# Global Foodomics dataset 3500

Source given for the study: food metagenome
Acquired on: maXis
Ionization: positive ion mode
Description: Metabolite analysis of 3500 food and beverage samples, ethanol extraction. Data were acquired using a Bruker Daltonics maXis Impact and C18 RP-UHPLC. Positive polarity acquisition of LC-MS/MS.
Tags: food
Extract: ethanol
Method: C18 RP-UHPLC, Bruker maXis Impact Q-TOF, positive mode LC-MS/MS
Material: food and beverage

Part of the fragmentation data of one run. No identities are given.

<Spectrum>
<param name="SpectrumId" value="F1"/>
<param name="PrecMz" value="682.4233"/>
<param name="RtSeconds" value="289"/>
<mass>70.0664 84.0821 86.0967 129.1010 136.0751 183.1480 185.1646 211.1438 213.1593 231.1699 233.1277 284.1393 404.7224 405.2266 405.7269 461.2674 462.2766 473.2783 510.8005 511.3028 567.3426 567.8460</mass>
<height>18 22 77 100 42 49 63 35 31 49 22 16 16 18 20 24 24 19 56 28 26 23</height>
</Spectrum>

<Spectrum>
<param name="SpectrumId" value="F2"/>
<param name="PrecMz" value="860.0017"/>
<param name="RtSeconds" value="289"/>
<mass>169.1330 197.1282 211.1428 230.1128 231.1694 240.0977 258.1079 310.2124 338.1349 437.2027 441.3061 454.2287 567.3139 615.8698 616.3709 730.9510 731.4535 731.9547 850.4953 850.9986 851.4998 860.0010</mass>
<height>41 29 17 43 29 25 59 21 19 27 29 19 21 30 19 51 35 18 35 34 20 100</height>
</Spectrum>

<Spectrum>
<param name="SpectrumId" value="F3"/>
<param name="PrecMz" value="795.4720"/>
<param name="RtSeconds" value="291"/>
<mass>86.0972 183.1494 199.1072 209.0912 211.1432 227.1022 231.1698 280.1644 308.1596 324.2267 326.1700 393.2482 421.2432 439.2540 441.3067 478.2645 496.2756 680.3918 680.8920 736.9305 737.4326 795.4720</mass>
<height>20 27 30 27 32 28 51 43 22 16 32 25 21 24 35 17 15 25 20 18 18 100</height>
</Spectrum>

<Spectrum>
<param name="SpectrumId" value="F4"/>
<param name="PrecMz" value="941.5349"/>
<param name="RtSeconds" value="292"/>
<mass>136.0758 169.1329 181.0971 197.1283 211.1441 231.1698 275.1023 292.1288 293.1316 421.1717 422.1743 441.3071 615.8721 617.2930 730.3772 730.9510 731.4539 825.9531 826.4549 882.4941 882.9952 941.5349</mass>
<height>35 10 21 12 12 15 10 64 10 56 13 26 10 13 18 20 15 16 15 14 14 100</height>
</Spectrum>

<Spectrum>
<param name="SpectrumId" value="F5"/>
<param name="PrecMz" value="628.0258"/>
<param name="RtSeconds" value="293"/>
<mass>70.0666 86.0972 118.0861 136.0752 137.0795 169.1334 181.0969 183.1495 197.1281 211.1455 231.1698 258.0774 258.1073 264.1330 275.1033 292.1283 293.1327 421.1719 422.1753 510.8056 598.8224 617.2922</mass>
<height>12 34 9 100 11 27 54 16 18 7 40 7 14 8 15 74 16 39 7 7 7 9</height>
</Spectrum>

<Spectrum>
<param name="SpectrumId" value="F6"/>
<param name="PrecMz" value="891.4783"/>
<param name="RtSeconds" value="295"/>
<mass>197.1263 199.1084 227.1032 230.1140 296.1970 298.1770 326.1732 331.1609 342.1815 395.2648 397.2440 455.2659 475.2210 476.2264 527.2841 583.3240 584.3265 626.3498 707.4061 708.4092 725.4192 726.4218</mass>
<height>23 22 65 55 54 21 48 37 22 32 22 26 94 22 21 89 28 41 45 21 100 41</height>
</Spectrum>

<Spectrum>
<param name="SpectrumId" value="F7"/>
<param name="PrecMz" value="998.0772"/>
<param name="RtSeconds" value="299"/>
<mass>101.0700 136.0767 183.1480 197.1269 211.1449 245.1135 246.1173 258.1079 263.1389 296.1972 342.1816 405.2133 441.3025 455.2648 534.2545 537.2994 583.3250 584.3237 827.4321 828.4431 941.5186 998.0677</mass>
<height>9 15 11 16 12 100 11 15 12 13 21 14 10 21 21 10 47 14 23 9 9 42</height>
</Spectrum>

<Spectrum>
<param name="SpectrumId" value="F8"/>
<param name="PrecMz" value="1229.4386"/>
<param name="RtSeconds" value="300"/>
<mass>136.0758 231.1705 441.3065 530.2939 643.3772 681.9077 682.4092 730.9523 731.4526 936.5032 974.2020 974.5365 1011.8945 1012.2325 1094.6709 1151.6238 1151.6917 1151.9481 1152.2872 1152.6215 1152.6907 1229.4357</mass>
<height>50 54 76 43 65 68 41 100 78 42 58 51 51 47 43 68 89 80 92 70 48 78</height>
</Spectrum>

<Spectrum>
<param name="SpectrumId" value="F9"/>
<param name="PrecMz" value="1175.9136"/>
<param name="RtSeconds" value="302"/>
<mass>136.0751 231.1694 292.1276 428.2876 441.3063 624.4080 730.9528 731.4548 815.7907 864.4761 864.8093 902.1708 902.5025 902.8364 940.2026 1079.9199 1080.2502 1080.5898 1080.9232 1094.6733 1151.6918 1152.6957</mass>
<height>39 60 41 68 81 40 100 81 42 39 56 43 51 43 41 43 68 73 47 48 96 49</height>
</Spectrum>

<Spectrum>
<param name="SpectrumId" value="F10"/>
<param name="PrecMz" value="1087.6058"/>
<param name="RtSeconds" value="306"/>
<mass>136.0761 213.1621 226.1185 229.1556 245.1297 312.1660 326.2073 327.2095 340.1597 365.2193 376.2235 425.2548 428.2147 453.2453 609.3436 620.3418 778.4521 864.4629 924.5047 925.0070 926.0045 984.5311</mass>
<height>2 2 4 12 3 3 100 16 6 2 2 3 2 5 3 4 4 2 3 3 2 2</height>
</Spectrum>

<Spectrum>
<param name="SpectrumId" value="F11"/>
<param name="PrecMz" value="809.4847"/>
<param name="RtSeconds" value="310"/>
<mass>120.0806 195.1134 211.1431 217.1330 245.1282 279.1708 308.2013 342.1819 360.1908 376.2238 377.2250 409.2465 473.2758 474.2789 475.2836 523.8183 537.3005 572.3436 573.3495 638.3476 751.4332 752.4352</mass>
<height>6 4 4 6 6 5 3 7 5 15 3 3 100 31 4 3 3 4 3 5 7 3</height>
</Spectrum>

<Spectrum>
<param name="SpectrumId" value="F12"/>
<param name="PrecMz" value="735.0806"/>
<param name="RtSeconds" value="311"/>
<mass>86.0982 120.0826 150.0583 169.1341 183.1498 199.1059 211.1435 217.1339 227.1035 245.0765 245.1261 249.1276 326.1683 342.1805 455.2689 472.2924 475.2218 583.3221 584.3279 638.3489 650.3882 733.4221</mass>
<height>18 24 33 19 25 27 28 22 38 20 23 20 27 42 40 24 35 100 31 25 19 19</height>
</Spectrum>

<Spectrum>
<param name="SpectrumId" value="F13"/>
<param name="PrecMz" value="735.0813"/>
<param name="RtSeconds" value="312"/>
<mass>120.0797 136.0789 150.0578 169.1337 183.1480 199.1080 211.1428 227.1036 245.0771 245.1307 249.1269 342.1838 409.2398 455.2662 475.2232 486.2677 524.3193 555.3219 583.3252 584.3291 638.3597 733.4261</mass>
<height>30 20 33 17 20 41 19 52 19 17 37 39 20 34 29 17 14 15 100 25 15 14</height>
</Spectrum>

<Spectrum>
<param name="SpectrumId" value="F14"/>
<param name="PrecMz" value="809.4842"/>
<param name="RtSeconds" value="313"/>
<mass>86.0979 120.0806 169.1323 183.1510 197.1306 211.1449 231.1691 245.1283 339.1725 342.1810 351.1700 360.1948 369.1803 376.2235 377.2241 387.1903 452.2558 473.2767 474.2788 482.2653 638.3534 751.4344</mass>
<height>6 5 6 5 5 7 9 7 5 8 5 5 7 17 7 5 5 100 33 5 5 6</height>
</Spectrum>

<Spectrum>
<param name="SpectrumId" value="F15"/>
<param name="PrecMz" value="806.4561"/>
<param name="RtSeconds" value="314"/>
<mass>70.0676 86.0978 120.0789 136.0754 169.1348 183.1493 197.1298 211.1450 217.1328 231.1693 245.1273 342.1853 360.1891 376.2238 377.2259 387.1944 473.2755 474.2797 482.2655 572.3504 638.3550 751.4318</mass>
<height>5 9 5 7 4 6 7 5 6 8 8 6 4 18 5 5 100 27 8 5 5 9</height>
</Spectrum>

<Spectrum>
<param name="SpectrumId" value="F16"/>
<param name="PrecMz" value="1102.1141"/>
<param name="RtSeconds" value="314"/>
<mass>120.0819 136.0755 197.1293 199.1065 211.1438 227.1020 326.1703 327.1723 342.1807 395.2284 455.2648 457.2682 475.2225 476.2270 583.3260 584.3306 638.3467 751.4434 1046.6246 1057.5374 1058.5380 1059.5394</mass>
<height>18 11 9 8 8 37 38 9 12 9 12 13 100 21 37 15 11 9 11 39 19 8</height>
</Spectrum>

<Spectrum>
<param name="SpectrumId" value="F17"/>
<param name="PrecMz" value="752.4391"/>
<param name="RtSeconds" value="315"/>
<mass>86.0973 120.0811 136.0754 169.1331 183.1485 211.1427 231.1705 232.1731 233.1647 249.1582 258.1084 261.1597 262.1622 277.1549 292.1292 374.2442 375.2485 405.2126 421.1729 537.3041 665.3674 711.3925</mass>
<height>37 40 22 15 16 16 69 12 72 19 18 100 18 12 28 52 18 21 22 14 13 17</height>
</Spectrum>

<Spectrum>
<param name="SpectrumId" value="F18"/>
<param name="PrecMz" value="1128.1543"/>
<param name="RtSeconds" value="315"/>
<mass>233.1647 258.1079 261.1599 292.1281 374.2437 375.2481 405.2125 421.1718 441.3073 534.2535 537.3071 665.3671 681.3235 794.4091 795.4133 1012.5692 1013.0724 1069.1134 1069.6157 1094.6716 1103.6128 1128.1549</mass>
<height>14 8 43 12 39 8 12 13 25 8 14 16 8 39 18 10 10 8 8 8 10 100</height>
</Spectrum>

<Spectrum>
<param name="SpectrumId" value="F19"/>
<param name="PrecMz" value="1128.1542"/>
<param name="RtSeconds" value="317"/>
<mass>120.0807 136.0765 211.1458 231.1703 233.1648 258.1076 261.1599 262.1620 292.1284 374.2450 405.2127 421.1717 441.3071 509.3125 534.2560 537.3069 665.3677 794.4079 795.4130 1012.5735 1013.0762 1128.1538</mass>
<height>11 12 11 11 26 14 63 11 19 58 11 17 37 12 11 20 21 50 18 11 12 100</height>
</Spectrum>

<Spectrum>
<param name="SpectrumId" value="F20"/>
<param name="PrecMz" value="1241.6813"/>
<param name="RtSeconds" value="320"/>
<mass>211.1423 231.1692 245.1134 441.3055 583.3224 649.3238 730.9510 731.4537 734.3725 807.9064 808.4059 827.4279 864.4525 864.9520 921.4974 1094.6720 1131.0742 1131.5786 1132.0690 1151.6936 1152.6913 1241.6825</mass>
<height>29 29 100 59 57 47 53 45 42 44 29 35 52 63 37 33 37 56 33 59 31 40</height>
</Spectrum>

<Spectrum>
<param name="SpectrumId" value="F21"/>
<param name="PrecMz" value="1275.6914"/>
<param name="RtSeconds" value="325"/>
<mass>227.1030 308.1985 326.1709 340.1633 342.1814 409.2409 453.2487 455.2664 475.2229 476.2257 477.2229 537.3034 583.3243 584.3318 638.3511 867.9697 868.4657 871.4752 1032.6063 1033.6085 1057.5389 1058.5408</mass>
<height>27 9 31 13 8 10 9 14 100 23 9 9 60 17 31 9 9 11 24 12 37 21</height>
</Spectrum>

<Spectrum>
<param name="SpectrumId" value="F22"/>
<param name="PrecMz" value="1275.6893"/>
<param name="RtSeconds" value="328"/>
<mass>227.1016 326.1722 342.1817 409.2442 455.2667 457.2631 472.2918 475.2220 476.2253 583.3261 584.3284 638.3525 639.3560 867.9636 868.4711 871.4795 933.5391 1032.6119 1033.6171 1039.5858 1057.5447 1058.5613</mass>
<height>46 54 14 17 20 51 15 100 23 97 29 45 17 16 16 25 19 34 16 18 37 17</height>
</Spectrum>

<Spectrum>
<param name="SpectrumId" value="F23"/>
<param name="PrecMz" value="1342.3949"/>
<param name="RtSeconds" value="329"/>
<mass>227.1030 300.1930 326.1720 340.1599 455.2644 463.2570 475.2222 476.2262 583.3235 584.3270 603.2805 638.3497 639.3542 707.3780 968.0214 968.5232 1032.6099 1033.6106 1057.5387 1058.5419 1059.5406 1071.5848</mass>
<height>28 14 32 10 12 8 100 24 62 19 11 24 8 9 10 8 25 15 40 23 8 9</height>
</Spectrum>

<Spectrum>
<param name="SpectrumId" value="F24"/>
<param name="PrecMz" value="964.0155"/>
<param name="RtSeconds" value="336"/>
<mass>86.0977 120.0816 136.0754 169.1333 183.1497 185.0925 187.1437 197.1279 211.1428 216.0981 217.1320 226.1538 231.1701 233.0944 245.1279 261.0919 278.1485 296.1615 367.2306 395.2309 421.1773 441.3064</mass>
<height>39 100 58 49 28 51 41 36 23 23 53 29 38 67 25 35 27 23 23 31 26 25</height>
</Spectrum>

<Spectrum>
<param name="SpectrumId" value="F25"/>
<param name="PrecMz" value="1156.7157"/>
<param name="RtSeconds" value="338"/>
<mass>86.0976 120.0803 136.0753 169.1351 185.0921 197.1289 216.0983 217.1332 226.1174 226.1541 231.1690 233.0955 245.1285 258.1071 261.0889 292.1274 395.2278 441.3067 714.3823 730.9519 1151.6897 1152.6970</mass>
<height>48 74 61 49 57 47 34 84 41 41 55 100 66 33 49 36 35 35 36 39 48 45</height>
</Spectrum>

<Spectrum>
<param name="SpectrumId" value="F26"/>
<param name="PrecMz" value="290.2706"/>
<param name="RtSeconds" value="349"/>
<mass>88.0758 242.2481 272.2593 273.1875 290.2699</mass>
<height>9 100 11 5 42</height>
</Spectrum>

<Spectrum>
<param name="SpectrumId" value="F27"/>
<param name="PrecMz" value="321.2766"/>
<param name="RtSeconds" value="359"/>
<mass>127.0738 139.0724 209.1504 210.1527 321.2737</mass>
<height>7 3 100 15 13</height>
</Spectrum>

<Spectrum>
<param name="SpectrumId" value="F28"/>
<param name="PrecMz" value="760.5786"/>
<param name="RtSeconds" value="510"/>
<mass>89.0605 133.0861 134.0868 177.1138 184.0731 197.2242 241.2525 285.2744 743.5405 760.5864</mass>
<height>18 52 7 19 100 10 6 8 7 27</height>
</Spectrum>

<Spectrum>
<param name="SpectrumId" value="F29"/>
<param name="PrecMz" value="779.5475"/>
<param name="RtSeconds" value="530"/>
<mass>184.0738 779.5498</mass>
<height>13 100</height>
</Spectrum>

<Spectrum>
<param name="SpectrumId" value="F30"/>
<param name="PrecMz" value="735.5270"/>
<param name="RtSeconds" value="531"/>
<mass>735.5239</mass>
<height>100</height>
</Spectrum>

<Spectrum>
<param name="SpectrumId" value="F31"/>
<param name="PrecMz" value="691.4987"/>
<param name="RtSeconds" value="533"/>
<mass>691.4987</mass>
<height>100</height>
</Spectrum>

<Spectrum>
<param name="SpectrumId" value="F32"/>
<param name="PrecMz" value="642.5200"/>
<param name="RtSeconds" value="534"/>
<mass>89.0602 133.0872 177.1130 299.2957 415.2548 625.4901 642.5175</mass>
<height>73 100 49 33 23 61 23</height>
</Spectrum>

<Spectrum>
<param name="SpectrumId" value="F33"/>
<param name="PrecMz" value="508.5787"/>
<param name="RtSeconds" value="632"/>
<mass>507.3356 508.5806</mass>
<height>15 100</height>
</Spectrum>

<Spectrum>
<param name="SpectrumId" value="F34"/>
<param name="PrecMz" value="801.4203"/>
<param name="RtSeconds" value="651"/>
<mass>184.0769 195.0880 355.2803 377.2659 384.3268 405.2975 523.4749 524.4839 545.4571 546.4529 633.5069 634.5113 635.5122 636.5132 659.5162 660.5092</mass>
<height>3 31 4 3 2 4 5 2 3 2 100 38 9 1 4 2</height>
</Spectrum>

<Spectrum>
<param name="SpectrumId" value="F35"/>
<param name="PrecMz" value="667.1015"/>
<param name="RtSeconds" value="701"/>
<mass>423.2562 652.1039 667.1064</mass>
<height>12 8 100</height>
</Spectrum>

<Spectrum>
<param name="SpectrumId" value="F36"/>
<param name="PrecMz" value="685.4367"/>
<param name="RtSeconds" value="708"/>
<mass>685.2746 685.4361 685.5349</mass>
<height>1 100 4</height>
</Spectrum>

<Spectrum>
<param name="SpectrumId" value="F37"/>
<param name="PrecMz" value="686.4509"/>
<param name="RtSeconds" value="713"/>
<mass>135.0068 417.2470 452.7925 481.3135 533.3320 538.3388 670.7723 683.4412 686.4492</mass>
<height>6 5 4 4 6 4 4 8 100</height>
</Spectrum>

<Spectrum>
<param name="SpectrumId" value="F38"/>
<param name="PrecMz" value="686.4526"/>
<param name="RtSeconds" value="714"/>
<mass>649.4178 670.7753 671.1152 683.4273 686.4537</mass>
<height>4 4 4 5 100</height>
</Spectrum>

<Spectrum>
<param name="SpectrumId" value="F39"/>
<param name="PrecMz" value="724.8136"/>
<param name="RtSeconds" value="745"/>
<mass>661.5380 662.5398 685.4387 709.8080 710.1547 724.8127</mass>
<height>40 8 7 7 7 100</height>
</Spectrum>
